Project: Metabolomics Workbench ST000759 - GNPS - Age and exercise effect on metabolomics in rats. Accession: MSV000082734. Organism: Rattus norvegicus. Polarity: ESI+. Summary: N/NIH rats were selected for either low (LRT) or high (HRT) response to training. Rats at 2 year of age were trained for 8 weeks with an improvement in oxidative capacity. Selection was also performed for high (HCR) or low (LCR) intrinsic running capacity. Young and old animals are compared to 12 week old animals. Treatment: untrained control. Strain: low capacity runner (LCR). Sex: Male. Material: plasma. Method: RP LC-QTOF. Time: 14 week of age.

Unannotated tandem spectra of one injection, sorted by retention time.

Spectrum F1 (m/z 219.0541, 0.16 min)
54.9857 6
71.9501 2
98.9716 100
158.9892 13
159.0255 42
203.1342 1

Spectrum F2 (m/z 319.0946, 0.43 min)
94.9300 6
122.9655 1
136.9396 23
138.9386 36
160.9015 3
168.9561 1
176.8755 3
176.9339 2
198.9597 1
218.9433 9
220.8968 1
220.9413 19
221.0318 1
234.9145 1
236.9164 10
236.9476 1
237.0949 1
258.9787 1
274.9095 10
301.1358 1
319.0947 100

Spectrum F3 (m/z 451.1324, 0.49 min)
144.9271 1
155.0759 1
175.0152 1
331.1174 1
331.1333 3
339.0488 1
352.8963 1
355.2596 3
368.8680 2
368.9691 1
373.2758 2
377.0993 1
387.1997 1
390.1864 2
390.9407 1
391.1723 1
395.1044 7
433.1515 2
433.2039 2
434.1482 3
434.2117 13
451.1339 100

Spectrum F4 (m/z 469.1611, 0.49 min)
283.1755 1
319.2455 1
332.1351 1
337.2531 1
349.1194 1
354.1381 1
355.2614 11
355.2878 1
373.2726 9
391.2834 2
391.3087 1
395.0930 1
396.0981 1
409.1637 19
409.2977 1
451.1059 1
451.1317 1
452.1627 5
469.1582 100

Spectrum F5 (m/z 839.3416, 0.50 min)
425.1359 52
453.1666 100
839.3359 12

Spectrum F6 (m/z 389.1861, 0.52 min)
69.0345 1
77.0367 1
79.0580 2
105.0716 28
106.0742 14
107.0788 5
119.0529 2
121.0647 4
122.0663 3
148.0662 1
215.1393 2
269.1287 2
283.1143 2
307.1436 1
308.2651 1
329.2057 3
345.0211 4
353.2482 6
371.1673 4
371.2179 1
372.2240 2
389.1876 100

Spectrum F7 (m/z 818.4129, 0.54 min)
105.0708 1
119.0861 11
135.0809 3
267.1237 2
281.1388 7
295.1174 2
387.1810 28
397.2010 2
404.2076 17
415.2114 100
432.2376 50
818.4077 27

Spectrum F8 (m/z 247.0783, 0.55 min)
65.0416 3
79.0587 5
91.0560 43
97.0661 2
98.9762 2
104.9963 3
107.0848 3
119.0854 7
121.0023 2
133.0666 10
135.0817 3
139.0251 1
139.0638 2
155.0166 25
183.0388 6
187.0205 2
187.0427 2
188.0962 3
228.9974 4
229.0120 4
230.1512 2
247.0802 100

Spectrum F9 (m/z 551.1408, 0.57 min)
431.2422 2
453.1668 100
491.1374 1
491.2693 2
551.1422 11

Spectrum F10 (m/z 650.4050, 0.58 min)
119.0853 5
135.0749 1
203.1437 1
219.1747 50
236.1348 3
236.1729 2
281.1370 1
387.1849 2
404.2036 1
415.2126 18
416.2355 1
432.2132 1
432.2394 7
437.1937 9
438.1977 3
453.1685 7
454.1723 11
455.1647 1
530.2288 3
590.1069 3
590.2544 1
650.4020 100

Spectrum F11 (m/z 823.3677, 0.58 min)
409.1608 24
437.1928 100
453.1667 2
823.3655 31

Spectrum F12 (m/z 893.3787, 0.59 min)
437.1871 6
453.1649 100
454.1606 2
454.1781 5
478.1621 7
479.1634 91
875.3417 3
875.3787 1
893.3693 44

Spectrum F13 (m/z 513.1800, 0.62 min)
58.0683 1
98.9779 1
99.0935 5
119.0878 1
124.9919 3
185.0120 3
215.0399 1
229.0552 1
233.0497 2
247.0657 1
259.0639 4
275.0604 1
277.0726 1
319.0876 2
328.2080 1
379.1107 3
415.2106 2
437.1944 2
453.1630 27
453.2324 4
455.1699 3
513.1803 100

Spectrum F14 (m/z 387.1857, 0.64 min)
69.0349 1
77.0411 1
83.0505 2
93.0721 1
105.0710 27
119.0480 1
121.0652 5
129.0564 1
133.0633 1
147.0651 1
173.1292 2
175.0157 27
219.1386 1
227.0469 2
231.0775 4
267.1237 3
275.0674 8
281.0982 1
327.0778 1
331.1305 71
369.2055 2
387.1892 100

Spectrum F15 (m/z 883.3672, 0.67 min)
437.1928 15
451.7117 1
453.1653 74
454.1712 5
455.1646 7
467.1829 4
468.1899 7
469.1809 100
845.4415 1

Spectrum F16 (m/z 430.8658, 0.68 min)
98.9844 39
105.0663 13
111.0475 15
119.0851 29
133.0659 100
151.0741 19
208.9560 14
208.9735 12
210.9615 14
263.1234 10
279.1189 28
297.1342 70
318.9124 37
320.9184 47
377.2928 13
395.1930 15
395.2913 31
396.1965 13
413.1978 16
413.3031 21
414.2001 12
415.2143 34

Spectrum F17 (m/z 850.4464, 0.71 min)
119.0860 17
120.0892 11
281.1366 4
283.1457 4
415.2089 36
416.2154 69
417.2181 100
418.2207 64
419.2217 22
432.2399 17
433.2412 26
434.2427 45
435.1622 25
435.2481 34
436.1661 26
436.2461 13
436.2833 3
437.1926 46
438.1976 26
453.1715 13
454.1697 15
850.4510 88

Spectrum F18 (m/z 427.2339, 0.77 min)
59.0630 26
208.1641 1
213.1573 1
262.9823 4
283.1774 1
284.1718 1
344.9815 2
356.2720 6
365.1963 1
374.2760 6
410.3209 5
418.8064 1
427.2371 100

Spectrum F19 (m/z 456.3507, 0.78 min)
88.1140 100
133.0869 4
327.2050 4
385.3102 4
421.3187 3
439.3320 22
456.3513 17

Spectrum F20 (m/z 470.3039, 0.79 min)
74.0993 5
88.1138 2
89.0624 8
102.0928 2
102.1297 61
133.0869 13
177.1112 7
215.2018 6
221.1428 4
239.1449 2
259.2238 5
283.1711 5
283.1845 3
285.1760 4
327.2038 31
365.2948 3
410.1722 5
417.3302 2
417.3475 3
453.3471 54
453.3730 3
470.3045 100

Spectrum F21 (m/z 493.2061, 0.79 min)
165.0320 5
175.0150 7
184.0698 8
208.9539 5
210.9579 4
307.1169 4
313.1299 4
320.9228 4
321.0252 6
331.1330 30
339.0376 4
364.1772 11
369.1924 4
377.0883 10
387.1973 15
395.1016 29
432.8911 23
433.1539 18
448.2005 6
448.2167 6
451.1630 100
476.2990 12

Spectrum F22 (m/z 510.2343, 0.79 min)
147.0193 1
165.0330 2
175.0161 3
181.0259 1
184.0766 1
231.0800 2
275.0704 3
283.1113 1
313.1179 2
321.0282 1
331.1312 20
339.0417 3
369.1840 1
377.0942 8
387.1938 15
393.0878 1
395.1036 27
433.1559 15
437.1500 3
451.1652 81
457.3351 1
493.2111 100

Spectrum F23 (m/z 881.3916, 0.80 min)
453.1710 15
466.2249 1
467.1833 100
881.3806 19

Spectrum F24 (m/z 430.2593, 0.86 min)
83.0523 2
88.1132 38
105.0709 3
111.0452 2
119.0868 5
120.0914 2
133.0649 81
133.1005 3
215.1044 1
251.1292 56
263.1304 6
279.1243 25
313.1143 3
313.1282 2
314.1235 3
370.1025 2
370.1796 5
385.2029 13
395.1776 4
413.1968 37
413.3691 2
430.2581 100

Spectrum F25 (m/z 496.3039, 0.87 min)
55.0564 1
83.0872 1
89.0606 1
100.1135 17
119.0870 2
133.0886 1
179.1819 1
197.1884 1
263.1271 2
283.1772 1
397.1949 1
397.2080 2
435.1504 1
436.1777 1
437.1864 1
438.1994 2
478.1985 1
478.2926 1
479.3551 1
479.3973 1
496.3073 100

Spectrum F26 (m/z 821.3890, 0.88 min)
361.1720 2
407.1339 9
407.1837 81
423.1578 5
437.1929 100
453.1702 41
479.2415 4
821.3893 44

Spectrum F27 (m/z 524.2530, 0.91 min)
165.0309 1
175.0149 2
231.0776 1
275.0674 2
313.1206 1
321.0244 1
331.1295 11
339.0397 2
377.0936 7
387.1938 7
395.1025 22
433.1549 7
451.1645 100
507.2281 8
524.2537 19

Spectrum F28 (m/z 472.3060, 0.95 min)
74.0994 5
88.0754 1
88.1135 52
89.0594 1
99.0469 1
100.1102 1
102.1232 1
102.1312 4
119.0897 4
133.0644 2
153.0913 2
293.1360 1
303.1654 4
352.1820 2
401.3064 1
412.2186 1
427.2138 5
437.2418 1
455.2300 1
455.3309 2
455.3490 2
472.3026 100

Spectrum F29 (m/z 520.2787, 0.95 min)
88.1137 23
104.1083 2
119.0856 1
133.0910 2
184.0750 9
185.0795 3
186.0796 2
217.0989 5
297.1177 1
415.9538 1
417.2179 3
433.2362 4
438.1971 7
447.1657 5
461.1895 1
476.0443 1
479.1411 2
502.3215 7
503.2325 100
503.2878 4
518.6041 1
520.2816 84

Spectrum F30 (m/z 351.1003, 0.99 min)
119.0821 2
127.0895 1
133.0643 5
173.1384 1
193.0648 8
201.1246 4
221.0870 2
221.1053 1
231.0760 3
233.0562 3
259.0728 2
268.1287 1
268.1668 1
277.0873 14
291.2087 1
295.0940 2
309.1393 1
319.2241 8
333.2762 4
334.2703 1
334.3000 2
351.0972 100

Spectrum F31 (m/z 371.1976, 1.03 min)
59.0627 64
88.1109 5
119.0871 6
129.0524 14
133.0657 6
147.0583 5
157.1002 13
170.1168 5
173.1307 5
175.0177 17
185.1301 11
185.1422 4
203.1445 4
221.1524 6
231.0751 7
262.1029 4
268.2639 26
280.0915 4
311.1016 4
315.1358 32
354.1856 6
371.2026 100

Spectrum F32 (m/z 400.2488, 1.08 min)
83.0498 4
88.1133 100
119.0854 7
120.0888 6
133.0640 75
135.0780 6
144.0982 4
157.1007 4
159.1156 11
187.1095 16
233.1164 85
237.1633 4
249.1145 11
266.1430 5
271.1550 8
337.1780 13
339.9698 5
340.1873 6
383.1866 23
383.2724 7
383.3035 4
400.2502 44

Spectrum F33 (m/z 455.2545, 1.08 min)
59.0629 61
88.1122 2
228.1968 1
301.1327 1
335.1501 1
337.2120 1
368.1805 1
368.2401 1
384.3458 1
395.1577 1
395.1815 1
395.2011 3
437.3296 1
437.3716 1
438.3356 2
453.7315 1
455.2557 100

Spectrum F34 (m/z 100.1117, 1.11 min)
53.0467 3
55.0572 75
58.0696 4
67.0602 1
82.0661 1
83.0874 65
100.1142 100

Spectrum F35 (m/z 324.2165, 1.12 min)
57.0727 2
80.0590 1
88.1132 1
145.1037 1
149.0225 56
167.0336 2
167.0824 1
181.0592 2
181.0751 1
181.0941 1
181.1159 1
201.0473 2
205.0842 16
223.0983 5
223.1235 1
237.1444 5
265.1197 9
279.0938 6
279.1585 71
282.1891 1
307.1879 2
324.2168 100

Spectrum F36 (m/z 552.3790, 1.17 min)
104.1079 3
184.0735 12
274.2734 6
371.0964 1
476.3148 8
479.1965 1
493.2793 3
494.3243 100
535.2666 1
552.3737 15

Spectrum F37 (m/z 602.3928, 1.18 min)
104.1081 2
184.0731 14
526.3275 6
544.3390 100
602.3907 14

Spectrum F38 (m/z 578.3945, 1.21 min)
104.1073 2
184.0735 17
502.3295 6
520.3402 100
578.3923 15

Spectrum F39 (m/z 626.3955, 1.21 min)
104.1073 3
184.0728 10
544.3254 1
550.3292 5
566.3143 2
568.3393 100
626.3922 12

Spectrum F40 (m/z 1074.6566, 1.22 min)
184.0745 1
507.2437 1
520.3360 3
526.3196 1
542.3192 5
543.3176 1
544.3370 2
558.2963 1
566.3260 1
567.3277 1
568.3353 1
590.3079 1
802.9821 1
1039.6708 4
1061.6486 6
1062.6553 3
1063.6641 10
1071.2285 1
1074.6538 100

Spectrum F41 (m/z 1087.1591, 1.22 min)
184.0735 1
483.2487 1
484.2525 1
507.2430 1
520.3378 2
526.3315 1
542.3206 3
543.3264 2
544.3378 5
545.3364 1
566.3279 2
567.3258 2
568.3394 2
1061.6304 1
1061.6714 1
1062.6836 1
1063.6636 4
1064.6699 2
1064.7000 1
1083.6898 1
1085.6559 5
1087.1553 100

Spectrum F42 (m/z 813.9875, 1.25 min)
104.1080 3
184.0728 1
483.2493 21
507.2492 14
520.3387 2
542.3201 100
543.3205 2
544.3422 3
558.2995 1
566.3201 50
567.3215 1
582.2939 1
813.9847 45

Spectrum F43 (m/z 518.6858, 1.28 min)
86.0934 8
88.1112 11
104.1098 20
125.0024 14
146.9825 4
146.9919 11
184.0723 54
455.1924 100
456.1807 13
459.2558 68

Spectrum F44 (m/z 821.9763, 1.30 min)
104.1067 8
282.9508 6
483.2458 24
499.2208 15
501.1793 7
504.3010 10
523.2172 9
530.3001 7
542.3072 18
542.3312 32
558.2939 100
558.3284 18
566.3096 5
566.3314 18
582.2902 47
582.3158 16
636.3826 9
659.1353 12
659.1743 8
804.8106 9
804.8262 19
821.9774 65

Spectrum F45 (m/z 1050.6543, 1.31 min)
104.1072 1
184.0743 1
520.3411 8
521.3417 1
530.3234 1
531.3315 1
542.3190 4
543.3286 1
544.3420 1
566.3325 1
568.3348 1
623.4500 1
958.5396 1
1039.6050 1
1039.6754 21
1050.6552 100

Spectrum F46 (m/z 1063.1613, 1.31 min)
104.1085 1
184.0730 2
484.2494 1
502.3231 1
520.3378 14
521.3446 1
526.3268 1
534.3621 1
542.3203 4
543.3220 3
544.3365 13
545.3382 1
566.3212 1
623.4389 1
647.4355 1
781.4088 1
958.5504 1
1039.6719 5
1040.6710 4
1060.2654 1
1061.6553 6
1063.1595 100

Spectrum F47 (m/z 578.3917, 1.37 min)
104.1072 3
184.0733 11
451.1644 1
502.3289 7
520.3405 100
561.2771 1
578.3932 14

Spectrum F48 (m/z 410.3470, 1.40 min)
57.0729 1
84.0859 2
89.0599 15
100.1088 2
101.1062 1
133.0857 26
151.1069 1
177.1122 9
195.1216 10
199.2040 1
221.1336 1
239.1484 98
262.9749 1
349.1647 6
350.1550 1
350.1691 6
357.2876 3
368.2084 3
393.2398 4
393.2697 3
393.3242 81
410.3488 100

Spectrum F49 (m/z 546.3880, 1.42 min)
86.0970 3
104.1076 13
124.9995 4
166.0620 1
184.0731 100
185.0750 2
258.1096 2
363.2916 2
469.2718 1
528.3445 31
529.3745 5
544.6201 2

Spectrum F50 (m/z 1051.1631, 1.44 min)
459.2520 3
483.2595 2
502.3294 3
509.2619 2
518.3201 24
519.3244 9
520.3348 2
534.2966 7
535.3049 4
542.3234 11
568.3420 8
569.3123 3
592.3493 3
593.3439 3
1013.6690 13
1014.6592 13
1037.6584 4
1037.6849 3
1038.6663 15
1039.6621 3
1040.7118 2
1051.1594 100

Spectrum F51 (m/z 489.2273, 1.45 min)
59.0627 11
105.0681 20
119.0824 8
135.0794 2
143.0808 1
185.0941 3
239.0892 6
249.1128 2
293.0927 3
369.1595 5
369.1753 11
383.1567 2
392.3505 6
416.2097 26
429.1960 10
489.2273 100

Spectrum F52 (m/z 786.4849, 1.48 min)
104.1064 4
184.0756 6
459.2453 8
475.2046 3
476.2051 2
496.3418 5
497.3186 2
499.2220 4
518.3210 26
534.2791 2
534.3090 14
535.2964 12
536.2844 4
542.3217 2
543.3264 4
558.2966 10
558.3146 3
559.3256 3
568.3309 8
579.2307 3
682.3131 5
786.4878 100

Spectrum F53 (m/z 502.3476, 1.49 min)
89.0629 1
104.1081 3
121.0654 1
131.0082 1
133.0854 2
161.0195 2
165.0920 1
177.1058 1
247.2075 2
291.2352 2
313.2740 4
315.1799 1
319.2848 1
359.2111 5
399.2471 2
405.3676 1
441.3216 1
443.2736 27
484.2842 1
485.2881 1
485.3485 14
502.3528 100

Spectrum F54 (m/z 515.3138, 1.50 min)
86.0978 1
104.1076 7
162.9467 2
184.0722 1
240.1007 3
242.9183 1
286.9405 1
313.2743 4
330.2040 1
359.1779 1
415.1949 1
419.1840 1
419.2501 1
431.1876 3
475.2132 2
476.7699 1
478.2624 3
478.3280 11
485.7751 5
496.3457 1
513.6783 1
515.3129 100

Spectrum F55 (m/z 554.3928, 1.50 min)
104.1076 3
184.0733 17
478.3287 9
496.3391 100
554.3922 13

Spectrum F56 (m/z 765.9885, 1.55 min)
104.1090 3
313.2751 1
459.2492 22
518.3221 100
519.3307 1
534.2955 2
765.9870 24

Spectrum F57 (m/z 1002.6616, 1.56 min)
184.0738 1
459.2532 1
478.3291 1
496.3394 9
510.3569 1
518.3234 5
599.4434 1
754.9911 1
910.5358 1
991.6711 32
992.6936 1
999.4567 1
1002.6565 100

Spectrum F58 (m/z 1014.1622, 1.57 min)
104.1100 2
313.2739 1
459.2463 29
460.2527 4
510.3592 2
518.3219 100
519.3248 21
1014.1552 84

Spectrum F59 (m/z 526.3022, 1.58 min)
88.1158 3
104.1080 21
184.0737 6
186.0748 4
188.0867 3
203.0005 4
203.0112 5
236.9871 3
262.0819 6
264.8954 3
327.2001 8
341.1861 5
341.3152 4
398.1832 5
459.2522 25
466.1365 8
468.3331 4
475.2184 17
508.3411 5
509.3957 4
518.3243 63
526.3029 100

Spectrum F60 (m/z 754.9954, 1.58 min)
104.1079 4
184.0735 9
313.2795 1
459.2473 21
478.3288 7
496.3402 86
518.3226 100
519.3268 1
599.4282 2
754.9903 33
